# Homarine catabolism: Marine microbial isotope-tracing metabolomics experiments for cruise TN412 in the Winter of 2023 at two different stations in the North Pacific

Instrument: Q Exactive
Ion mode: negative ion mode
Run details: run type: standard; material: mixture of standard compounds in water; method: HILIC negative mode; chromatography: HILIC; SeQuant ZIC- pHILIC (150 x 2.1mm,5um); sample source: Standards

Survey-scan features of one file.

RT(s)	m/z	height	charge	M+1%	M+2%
864	156.942	2.6e5	-	-	-
864	61.017	2.4e5	-	-	-
869	135.944	4.6e5	-	-	-
869	162.959	2.6e5	-	-	-
874	94.992	4.5e5	-	-	-
878	90.970	5.1e5	-	-	-
879	94.992	4.8e5	-	-	-
885	94.992	5.0e5	-	-	-
887	61.996	4.2e5	-	-	-
890	106.040	3.8e5	-	-	-
897	61.987	1.4e6	-	-	-
903	118.941	2.5e5	-	-	-
907	61.017	2.2e5	-	-	-
910	88.987	1.5e6	1	3	-
912	118.941	6.8e5	-	-	-
914	96.959	1.5e7	-	-	-
915	194.927	2.6e6	-	-	-
915	98.955	6.6e5	-	-	-
915	61.996	5.1e5	-	-	-
915	106.040	4.9e5	-	-	-
915	196.923	2.3e5	-	-	-
915	174.937	2.2e5	-	-	-
916	61.987	1.3e6	-	-	-
916	214.080	2.2e5	-	-	-
917	216.909	9.0e5	-	-	-
917	264.943	6.5e5	-	-	-
918	166.974	7.8e5	-	-	-
918	78.958	5.6e5	-	-	-
922	61.115	2.1e5	-	-	-
924	61.002	2.8e5	-	-	-
927	61.987	1.2e6	-	-	-
930	132.056	2.4e5	-	-	-
935	214.080	2.2e5	-	-	-
936	83.024	5.2e5	-	-	-
937	173.008	8.1e6	1	7	1
937	129.018	2.6e6	1	5	-
937	85.028	1.3e6	1	5	-
939	111.008	8.0e5	1	6	-
939	109.040	3.7e5	-	-	-
944	61.001	5.0e5	-	-	-
945	61.996	4.7e5	-	-	-
955	101.060	2.1e5	-	-	-
957	61.017	2.4e5	-	-	-
958	135.944	5.6e5	1	6	-
962	106.040	1.5e6	1	6	-
962	107.035	3.1e5	-	-	-
962	91.029	2.4e5	-	-	-
968	191.019	2.9e6	1	8	2
968	94.979	8.0e5	-	-	-
973	106.040	4.1e5	-	-	-
975	61.987	1.4e6	-	-	-
980	106.040	2.1e5	-	-	-
982	115.075	3.3e5	-	-	-
983	214.081	2.2e5	-	-	-
985	61.987	1.6e6	-	-	-
999	87.044	3.2e5	-	-	-
999	91.021	3.0e5	-	-	-
1000	61.001	2.4e5	-	-	-
1006	61.997	4.5e5	-	-	-
1008	91.029	2.8e5	-	-	-
1010	109.040	3.8e5	-	-	-
1012	107.035	4.0e5	-	-	-
1013	161.092	2.1e5	-	-	-
1014	214.080	2.1e5	-	-	-
1017	83.024	4.3e5	-	-	-
1017	143.107	2.0e5	-	-	-
1018	250.948	2.5e5	-	-	-
1020	106.040	1.5e6	1	6	-
1020	132.056	2.5e5	-	-	-
1020	61.017	2.4e5	-	-	-
1020	91.029	2.2e5	-	-	-
1028	214.080	2.5e5	-	-	-
1036	61.997	4.5e5	-	-	-
1041	106.040	4.7e5	-	-	-
1042	61.987	2.4e6	-	-	-
1042	116.927	9.4e5	-	-	-
1042	100.985	5.9e5	-	-	-
1042	162.959	4.5e5	-	-	-
1042	122.967	3.7e5	-	-	-
1042	188.939	3.2e5	-	-	-
1050	214.081	2.1e5	-	-	-
1055	106.040	3.8e5	-	-	-
1059	101.023	8.1e5	-	-	-
1062	61.017	2.5e5	-	-	-
1067	61.002	2.2e5	-	-	-
1070	116.927	7.0e5	-	-	-
1070	61.987	1.2e6	-	-	-
1076	94.979	5.9e5	-	-	-
1080	94.979	5.5e5	-	-	-
1081	112.936	4.8e5	-	-	-
1086	109.040	2.3e5	-	-	-
1088	135.944	5.6e5	-	-	-
1096	94.979	5.5e5	-	-	-
1102	172.970	3.6e5	-	-	-
1104	61.115	2.1e5	-	-	-
1108	106.040	8.9e5	1	6	-
1108	107.035	2.4e5	-	-	-
1109	94.979	6.1e5	-	-	-
1109	109.040	2.9e5	-	-	-
1111	61.017	3.0e5	-	-	-
